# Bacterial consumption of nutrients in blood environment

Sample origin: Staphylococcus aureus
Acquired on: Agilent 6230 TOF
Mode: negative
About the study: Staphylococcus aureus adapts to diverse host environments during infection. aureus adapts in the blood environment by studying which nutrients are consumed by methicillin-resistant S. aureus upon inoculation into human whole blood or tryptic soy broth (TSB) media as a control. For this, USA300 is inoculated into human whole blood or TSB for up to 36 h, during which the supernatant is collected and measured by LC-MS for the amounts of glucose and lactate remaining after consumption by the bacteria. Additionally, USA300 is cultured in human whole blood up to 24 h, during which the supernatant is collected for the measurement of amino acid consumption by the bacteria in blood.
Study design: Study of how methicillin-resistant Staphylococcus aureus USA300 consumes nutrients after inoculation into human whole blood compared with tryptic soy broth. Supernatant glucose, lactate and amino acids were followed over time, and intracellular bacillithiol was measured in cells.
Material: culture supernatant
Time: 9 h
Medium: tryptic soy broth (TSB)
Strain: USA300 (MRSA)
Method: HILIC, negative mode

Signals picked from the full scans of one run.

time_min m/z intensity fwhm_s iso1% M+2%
12.05 174.955 3.3e4 13 - -
12.05 164.932 1.8e4 10 - -
12.05 238.857 1.7e4 34 - -
12.05 242.942 1.1e4 15 - -
12.05 240.854 1.0e4 34 - -
12.05 173.925 7.6e3 20 - -
12.05 128.877 6.2e3 9 - -
12.05 278.125 6.0e3 11 - -
12.07 126.880 9.5e3 11 - -
12.07 166.924 6.9e3 16 - -
12.08 187.860 7.5e3 32 - -
12.10 402.198 3.1e4 16 - -
12.10 541.252 1.5e4 14 - -
12.10 232.917 7.6e3 16 - -
12.10 868.417 6.9e3 12 54 -
12.10 619.269 5.7e3 15 - -
12.12 519.269 1.7e4 14 37 44
12.12 858.388 1.2e4 13 57 46
12.12 551.279 9.4e3 15 - -
12.12 647.334 9.3e3 10 39 -
12.12 606.283 8.6e3 41 51 32
12.12 520.199 7.6e3 12 - -
12.12 721.386 6.6e3 12 37 -
12.13 384.224 4.1e4 12 27 -
12.13 420.201 2.8e4 14 26 38
12.13 800.430 2.2e4 12 45 -
12.13 498.215 1.3e4 11 - -
12.13 761.407 1.0e4 16 - -
12.13 836.413 1.0e4 14 53 48
12.13 442.183 9.1e3 16 - -
12.13 452.211 6.2e3 13 - -
12.13 622.322 5.8e3 18 - -
12.13 597.278 5.7e3 16 - -
12.13 543.252 5.6e3 6 50 -
12.15 237.983 4.3e4 43 - -
12.15 995.493 1.8e4 11 61 19
12.15 581.278 1.1e4 18 43 -
12.15 748.311 9.7e3 8 - -
12.15 591.307 7.8e3 14 - -
12.15 339.143 6.5e3 16 - -
12.15 302.133 5.3e3 8 - -
12.17 523.323 4.4e4 12 29 7
12.17 559.300 2.0e4 14 43 38
12.17 637.315 7.8e3 14 - -
12.17 849.359 7.2e3 6 57 -
12.17 236.967 6.1e3 51 - -
12.18 137.002 5.3e3 15 - -
12.20 295.110 1.6e4 11 22 42
12.20 259.140 9.8e3 10 - -
12.20 583.273 8.2e3 15 44 -
12.20 502.225 7.5e3 10 34 -
12.22 251.113 1.8e4 14 18 -
12.22 537.263 1.1e4 14 37 -
12.22 349.163 8.3e3 14 23 49
12.23 360.187 2.5e4 8 22 -
12.23 527.236 1.5e4 15 36 -
12.23 112.937 1.1e4 24 - -
12.23 365.108 8.5e3 16 - -
12.23 287.090 8.0e3 16 - -
12.23 491.238 6.6e3 12 - -
12.25 396.164 2.4e4 9 23 37
12.25 740.332 2.4e4 9 36 -
12.25 273.155 1.4e4 8 - -
12.25 90.136 8.7e3 9 - -
12.25 366.152 6.2e3 18 - -
12.25 598.285 5.7e3 12 - -
12.25 435.207 5.3e3 12 - -
12.27 309.131 1.7e4 9 25 -
12.27 798.292 8.5e3 10 45 42
12.27 707.373 7.4e3 14 - -
12.27 311.135 6.8e3 8 - -
12.27 505.252 6.6e3 11 - -
12.27 410.181 6.5e3 11 - -
12.27 382.153 5.6e3 9 - -
12.27 729.356 5.3e3 13 - -
12.28 546.278 1.3e4 13 35 20
12.28 693.333 1.1e4 10 42 -
12.28 529.234 6.8e3 17 - -
12.28 111.870 6.7e3 7 - -
12.30 829.385 7.0e3 8 52 -
12.32 134.889 3.3e4 21 - -
12.32 153.867 9.1e3 26 - -
12.32 267.121 6.8e3 16 - -
12.32 645.342 6.3e3 14 - -
12.33 83.975 8.7e3 35 - -
12.33 631.329 7.4e3 13 39 -
12.33 155.865 6.9e3 27 - -
12.33 624.367 5.6e3 13 - -
12.35 483.198 9.4e3 11 - -
12.37 735.294 3.2e4 7 38 36
12.37 136.886 1.2e4 24 - -
12.37 745.323 1.2e4 7 40 -
12.37 915.435 9.0e3 7 49 -
12.37 775.304 8.3e3 6 42 -
12.37 937.416 7.6e3 7 49 -
12.37 793.254 7.5e3 8 46 78
12.37 259.815 7.3e3 21 - -
12.37 813.310 6.2e3 8 - -
12.37 543.285 6.2e3 6 - -
12.37 803.283 6.1e3 8 40 47
